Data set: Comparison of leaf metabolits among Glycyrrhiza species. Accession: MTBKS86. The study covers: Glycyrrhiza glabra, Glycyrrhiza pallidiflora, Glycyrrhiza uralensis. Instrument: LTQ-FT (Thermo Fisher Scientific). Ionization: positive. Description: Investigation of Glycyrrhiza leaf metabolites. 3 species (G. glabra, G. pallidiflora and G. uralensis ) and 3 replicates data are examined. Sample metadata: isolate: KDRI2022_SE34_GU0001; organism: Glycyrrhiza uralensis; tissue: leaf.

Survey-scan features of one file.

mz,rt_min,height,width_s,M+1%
259.097,45.25,2.9e4,9,-
782.465,45.25,2.2e4,9,59
315.159,45.25,2.2e4,9,-
609.294,45.25,2.0e4,77,-
545.384,45.25,1.8e4,11,-
383.217,45.25,1.6e4,13,34
313.071,45.28,4.9e4,10,19
369.124,45.28,4.0e4,10,32
455.241,45.28,3.2e4,10,35
450.286,45.30,2.4e4,10,-
308.001,45.32,6.3e4,42,-
311.995,45.32,1.9e4,19,-
774.465,45.32,1.8e4,16,54
1005.622,45.35,1.7e4,33,-
1009.574,45.37,4.3e4,36,61
212.595,45.39,2.5e4,8,-
378.025,45.39,1.9e4,156,-
212.598,45.39,1.8e4,8,-
235.181,45.41,8.2e4,15,-
920.525,45.41,4.1e4,10,59
1004.619,45.41,3.4e4,36,-
796.444,45.44,8.8e4,39,53
733.415,45.44,4.6e4,14,48
873.543,45.44,4.0e4,25,-
212.599,45.44,2.7e4,9,-
728.460,45.44,1.9e4,9,-
379.191,45.44,1.8e4,12,-
397.238,45.44,1.6e4,6,-
451.271,45.46,3.2e4,11,23
888.479,45.49,1.6e4,24,41
888.535,45.52,7.2e4,21,53
367.227,45.52,6.2e4,5,-
235.181,45.57,8.9e4,9,-
861.449,45.59,6.8e4,8,47
856.544,45.59,5.7e4,22,46
376.043,45.59,1.7e4,25,-
811.922,45.59,1.6e4,18,-
610.260,45.59,1.6e4,63,-
877.443,45.62,9.1e4,11,47
872.539,45.62,8.8e4,25,-
877.477,45.62,7.0e4,11,38
861.481,45.62,4.9e4,10,60
859.484,45.62,3.8e4,11,-
643.436,45.62,2.7e4,10,-
810.902,45.62,2.6e4,24,-
872.488,45.62,2.4e4,22,-
872.520,45.62,2.0e4,18,52
1124.653,45.62,1.9e4,10,-
764.428,45.62,1.7e4,18,-
810.938,45.62,1.6e4,18,-
856.492,45.62,1.6e4,10,-
399.140,45.64,5.9e4,10,-
761.409,45.64,4.5e4,8,-
311.164,45.64,4.4e4,10,-
802.402,45.64,3.5e4,12,-
796.400,45.64,3.3e4,11,-
399.133,45.66,8.4e4,10,-
343.081,45.66,7.7e4,8,-
380.033,45.66,5.4e4,18,-
819.265,45.66,4.1e4,10,-
751.313,45.66,2.5e4,11,-
877.523,45.66,1.8e4,19,-
894.493,45.69,4.9e4,21,36
801.400,45.69,3.2e4,41,-
893.434,45.69,2.7e4,18,-
780.449,45.69,1.5e4,20,-
773.410,45.71,8.8e4,8,53
773.369,45.71,2.1e4,9,48
609.272,45.71,1.7e4,26,61
768.455,45.73,2.4e4,9,-
380.032,45.79,4.3e4,16,-
381.206,45.79,2.7e4,11,-
451.292,45.79,1.8e4,16,-
307.994,45.79,1.6e4,127,-
395.222,45.82,4.0e4,13,-
327.159,45.82,1.6e4,14,-
451.271,45.86,2.6e4,11,-
1118.724,45.86,1.6e4,259,-
777.403,45.97,1.7e4,17,-
453.191,46.01,6.7e4,9,-
397.238,46.01,3.4e4,7,-
779.401,46.01,1.7e4,16,39
1018.597,46.04,9.1e4,11,53
1023.552,46.04,6.3e4,9,54
380.032,46.04,2.8e4,15,-
376.028,46.04,2.1e4,135,-
774.413,46.04,1.8e4,9,-
235.181,46.12,7.6e4,7,13
395.221,46.12,2.0e4,9,-
1002.601,46.15,7.8e4,10,55
1007.490,46.15,1.6e4,10,47
861.499,46.19,7.6e4,12,44
1007.557,46.19,7.1e4,13,66
856.544,46.19,3.6e4,12,44
861.481,46.19,2.5e4,12,47
861.450,46.19,1.7e4,12,57
489.225,46.19,1.5e4,10,-
763.425,46.22,3.9e4,20,49
395.222,46.22,3.5e4,10,20
742.475,46.22,2.5e4,17,44
451.271,46.22,2.0e4,12,33
758.470,46.22,1.9e4,20,-
845.504,46.25,6.3e4,11,64
747.430,46.25,5.9e4,17,34
986.606,46.25,4.7e4,11,45
991.562,46.25,4.1e4,11,54
840.549,46.25,2.8e4,13,54
933.559,46.25,2.0e4,11,43
845.455,46.25,1.7e4,11,57
843.488,46.25,1.7e4,9,-
308.001,46.29,5.7e4,34,-
435.290,46.29,4.3e4,6,-
235.181,46.34,7.5e4,18,14
875.479,46.34,5.2e4,24,64
870.523,46.34,3.6e4,11,52
770.430,46.34,2.7e4,10,37
770.455,46.34,2.0e4,12,42
735.432,46.34,1.9e4,10,-
425.196,46.37,7.3e4,7,29
904.529,46.37,5.2e4,10,64
909.484,46.37,4.7e4,10,42
775.385,46.37,4.5e4,14,39
380.032,46.37,2.5e4,36,26
717.422,46.37,1.7e4,9,-
377.042,46.37,1.6e4,22,-
854.528,46.40,4.2e4,18,57
309.998,46.40,3.8e4,45,16
775.409,46.40,3.2e4,17,35
557.384,46.43,2.9e4,13,35
719.437,46.46,3.2e4,11,56
754.437,46.46,2.9e4,11,46
754.461,46.46,2.8e4,10,57
701.427,46.46,2.1e4,13,41
379.705,46.46,2.0e4,8,67
759.392,46.48,9.5e4,11,50
409.190,46.48,3.6e4,11,37
859.466,46.48,2.0e4,21,58
379.715,46.48,1.9e4,8,52
409.206,46.51,1.7e4,15,-
859.483,46.53,8.5e4,18,55
859.434,46.53,2.1e4,18,56
376.038,46.56,7.7e4,13,-
235.181,46.59,6.9e4,15,-
539.319,46.59,1.7e4,8,-
773.409,46.62,6.2e4,10,46
773.396,46.62,1.5e4,12,71
1005.540,46.65,1.6e4,12,69
439.162,46.70,4.1e4,10,27
439.170,46.70,3.8e4,10,13
383.113,46.70,2.0e4,10,-
376.029,46.73,1.7e4,203,-
379.191,46.75,1.9e4,7,-
843.489,46.75,1.9e4,12,-
872.539,46.78,8.4e4,15,50
877.443,46.82,3.8e4,16,47
877.476,46.82,3.7e4,16,35
872.521,46.82,3.4e4,12,39
872.488,46.82,3.1e4,15,38
376.038,46.85,6.9e4,10,21
235.181,46.85,6.4e4,12,-
593.276,46.85,2.9e4,30,41
397.238,46.85,2.1e4,8,-
861.450,46.94,7.4e4,19,54
430.736,46.94,2.2e4,13,56
430.749,46.94,1.6e4,21,54
861.481,46.97,9.3e4,17,46
856.494,46.97,4.5e4,21,45
856.525,46.97,4.4e4,19,38
413.303,46.97,4.2e4,12,26
757.400,46.97,1.7e4,10,-
367.118,46.97,1.6e4,10,-
423.168,47.01,2.8e4,10,24
752.459,47.01,2.3e4,12,44
757.376,47.01,2.2e4,12,36
309.998,47.04,3.1e4,23,-
235.177,47.04,2.8e4,10,-
235.181,47.07,5.2e4,21,-
840.501,47.07,1.6e4,19,-
840.531,47.14,1.6e4,21,69
376.038,47.20,6.5e4,21,23
308.001,47.20,3.8e4,23,-
1126.689,47.20,1.8e4,264,-
840.549,47.23,7.2e4,19,55
845.455,47.23,4.4e4,21,57
451.285,47.26,7.1e4,9,33
235.181,47.26,5.1e4,11,-
845.487,47.26,3.3e4,21,75
763.425,47.29,4.9e4,13,53
758.469,47.29,1.9e4,13,61
309.999,47.35,2.3e4,8,-
859.483,47.41,6.1e4,22,59
859.434,47.41,1.6e4,24,50
235.181,47.60,4.8e4,37,-
843.488,47.72,7.8e4,28,-
742.475,47.72,7.3e4,23,38
763.425,47.72,4.2e4,21,54
854.528,47.72,3.2e4,12,58
758.470,47.72,2.9e4,21,64
747.393,47.72,2.8e4,23,28
747.417,47.72,2.2e4,23,26
742.438,47.72,1.9e4,23,41
707.437,47.72,1.8e4,12,43
742.461,47.72,1.7e4,23,36
1241.536,47.83,7.5e4,23,91
844.492,47.83,3.7e4,28,29
621.245,47.83,3.4e4,32,43
1263.517,47.83,2.5e4,26,83
621.262,47.86,2.8e4,14,53
843.440,47.89,2.3e4,28,39
843.471,47.89,2.1e4,25,38
838.533,47.92,2.3e4,28,49
863.515,47.98,1.5e4,30,43
413.303,48.04,3.5e4,13,23
1033.567,48.04,1.5e4,11,49
842.564,48.13,6.1e4,29,-
847.503,48.13,3.0e4,41,39
847.472,48.13,2.6e4,28,46
847.520,48.16,9.7e4,29,50
861.481,48.19,1.8e4,13,44
1251.515,48.19,1.8e4,13,73
643.213,48.22,3.9e4,13,43
1285.475,48.22,2.9e4,9,116
1264.507,48.22,2.0e4,15,55
861.499,48.25,6.0e4,13,48
665.223,48.25,4.0e4,13,30
856.544,48.25,3.8e4,15,40
643.230,48.25,2.5e4,15,-
1417.769,48.25,1.6e4,13,99
308.001,48.28,3.1e4,11,-
843.488,48.28,2.8e4,13,45
644.233,48.28,1.7e4,13,-
235.181,48.31,3.9e4,7,-
843.568,48.34,2.3e4,29,-
905.468,48.34,1.8e4,21,-
905.435,48.34,1.6e4,19,51
376.038,48.37,5.7e4,13,-
887.499,48.37,2.5e4,13,57
797.476,48.37,2.2e4,43,46
797.503,48.37,1.7e4,45,58
797.519,48.41,8.2e4,36,55
905.489,48.41,7.5e4,21,53
792.563,48.41,6.1e4,37,54
235.180,48.41,4.9e4,40,-
900.533,48.41,4.4e4,21,-
613.483,48.41,2.9e4,43,51
882.544,48.41,2.6e4,13,51
380.032,48.41,1.7e4,30,-
841.472,48.44,3.1e4,15,46
779.456,48.50,4.2e4,30,39
901.537,48.50,2.0e4,21,-
845.456,48.57,3.2e4,13,56
845.487,48.57,2.4e4,11,74
840.531,48.57,2.3e4,13,55
840.501,48.57,2.3e4,11,58
774.501,48.57,1.9e4,17,30
787.500,48.57,1.7e4,11,50
859.483,48.60,3.6e4,11,56
380.032,48.69,1.5e4,8,31
235.181,48.76,4.5e4,47,19
1002.601,48.76,2.7e4,37,60
309.999,48.82,2.5e4,15,-
376.038,48.85,5.7e4,23,22
235.181,48.85,4.6e4,7,19
771.505,48.88,6.3e4,13,41
1125.686,48.88,6.2e4,334,-
829.463,48.88,4.9e4,13,45
1124.600,48.88,2.6e4,285,-
824.538,48.88,1.7e4,13,43
841.472,48.88,1.6e4,11,-
843.488,48.91,8.8e4,13,41
824.554,48.91,6.2e4,13,36
829.492,48.91,4.6e4,13,41
609.452,48.91,3.2e4,13,37
843.441,48.91,2.4e4,13,42
380.032,48.91,2.0e4,17,-
843.471,48.91,1.8e4,28,43
824.508,48.91,1.7e4,13,38
725.448,48.94,3.5e4,24,35
1007.557,48.97,3.5e4,40,56
413.291,49.04,1.9e4,16,17
413.299,49.04,1.5e4,16,-
413.303,49.08,6.4e4,16,-
747.417,49.08,3.4e4,24,21
747.393,49.08,3.2e4,25,27
742.461,49.08,3.1e4,24,34
803.618,49.08,2.3e4,14,63
742.438,49.12,3.1e4,25,-
769.412,49.12,1.7e4,24,-
563.395,49.12,1.6e4,24,-
838.533,49.15,2.2e4,22,44
987.610,49.24,2.7e4,33,-
1123.647,49.24,2.7e4,104,-
380.032,49.28,1.7e4,12,20
991.562,49.34,5.6e4,33,55
986.607,49.34,5.5e4,33,-
235.181,49.34,5.0e4,35,-
691.404,49.34,2.5e4,14,32
1123.596,49.38,3.9e4,246,-
309.999,49.48,2.7e4,10,-
827.493,49.54,9.5e4,13,56
822.538,49.54,2.7e4,13,52
827.477,49.54,2.2e4,13,63
841.472,49.57,2.6e4,11,50
827.448,49.57,2.3e4,13,51
235.181,49.60,3.7e4,7,-
378.035,49.70,5.2e4,29,-
376.039,49.70,5.1e4,8,-
759.431,49.70,2.0e4,21,55
511.209,49.73,1.6e4,8,39
1124.649,49.76,1.9e4,113,-
235.181,49.85,4.5e4,19,7
303.646,49.91,2.1e4,8,31
303.639,49.91,1.7e4,6,56
629.263,49.93,6.1e4,9,49
376.039,49.93,4.7e4,6,-
877.415,49.93,2.8e4,9,-
380.032,49.93,1.7e4,16,20
607.282,49.96,6.4e4,8,42
629.248,49.96,3.1e4,9,48
643.241,49.96,2.6e4,9,41
405.196,50.06,1.9e4,11,29
305.135,50.06,1.5e4,8,-
307.994,50.08,5.5e4,13,-
540.613,50.08,4.7e4,11,96
311.995,50.08,4.7e4,5,-
307.998,50.08,4.4e4,13,-
309.991,50.08,4.0e4,11,18
309.995,50.08,1.8e4,13,-
304.640,50.11,3.2e4,12,33
310.001,50.11,1.5e4,10,-
311.995,50.14,3.0e4,12,-
405.457,50.17,1.7e4,33,-
405.196,50.20,2.4e4,24,-
305.136,50.20,1.9e4,26,-
607.266,50.39,3.1e4,103,-
304.634,50.42,3.4e4,24,-
810.941,50.42,2.3e4,162,-
405.459,50.42,1.6e4,38,-
821.910,50.60,5.0e4,101,-
397.215,50.60,3.5e4,7,-
304.645,50.60,3.0e4,7,63
405.209,50.60,2.6e4,40,37
203.097,50.60,2.5e4,7,-
405.463,50.60,2.4e4,7,-
308.001,50.60,2.0e4,33,-
812.423,50.60,1.5e4,115,10
308.001,50.63,1.7e4,9,-
609.304,50.63,1.5e4,88,-
609.294,50.66,7.8e4,108,26
305.142,50.66,1.7e4,51,-
810.875,50.69,9.7e4,176,-
811.376,50.69,4.6e4,176,-
397.212,50.69,3.3e4,16,-
304.634,50.69,3.3e4,146,8
405.196,50.69,2.4e4,41,39
1103.705,50.69,2.3e4,172,-
305.136,50.69,2.2e4,34,-
405.447,50.69,2.0e4,45,-
304.641,50.89,5.8e4,28,-
829.390,50.89,2.6e4,79,-
405.460,50.89,1.8e4,29,-
203.097,50.89,1.6e4,15,30
1101.698,50.92,9.5e4,168,70
397.213,50.92,3.3e4,10,24
821.392,50.92,1.7e4,53,-
309.998,50.94,1.6e4,15,-
625.276,50.97,2.6e4,176,27
397.212,51.06,2.7e4,16,26
405.447,51.06,1.9e4,29,-
811.903,51.23,1.8e4,74,-
305.136,51.26,2.0e4,22,-
405.458,51.32,1.8e4,12,-
405.205,51.32,1.7e4,90,35
610.275,51.34,5.1e4,178,-
397.212,51.40,2.8e4,10,-
304.641,51.48,6.7e4,12,-
203.097,51.48,1.7e4,14,23
405.196,51.57,2.2e4,24,42
405.207,51.57,2.1e4,52,36
405.459,51.57,2.0e4,27,-
1101.616,51.57,1.5e4,50,-
397.212,51.63,3.1e4,12,-
305.136,51.69,1.7e4,12,-
397.212,51.74,2.3e4,7,-
405.196,52.00,1.9e4,7,-
405.458,52.06,1.5e4,28,-
305.136,52.17,1.9e4,22,-
405.196,52.20,2.4e4,14,-
305.137,52.23,1.5e4,7,-
304.642,52.31,8.8e4,7,18
397.215,52.31,3.8e4,9,16
203.097,52.31,2.1e4,9,-
631.264,52.31,1.9e4,163,34
304.638,52.31,1.7e4,26,-
811.922,52.35,5.3e4,54,-
810.439,52.35,2.6e4,64,-
822.412,52.35,2.1e4,162,-
405.460,52.35,1.8e4,30,-
308.001,52.35,1.7e4,21,-
397.212,52.38,3.3e4,24,19
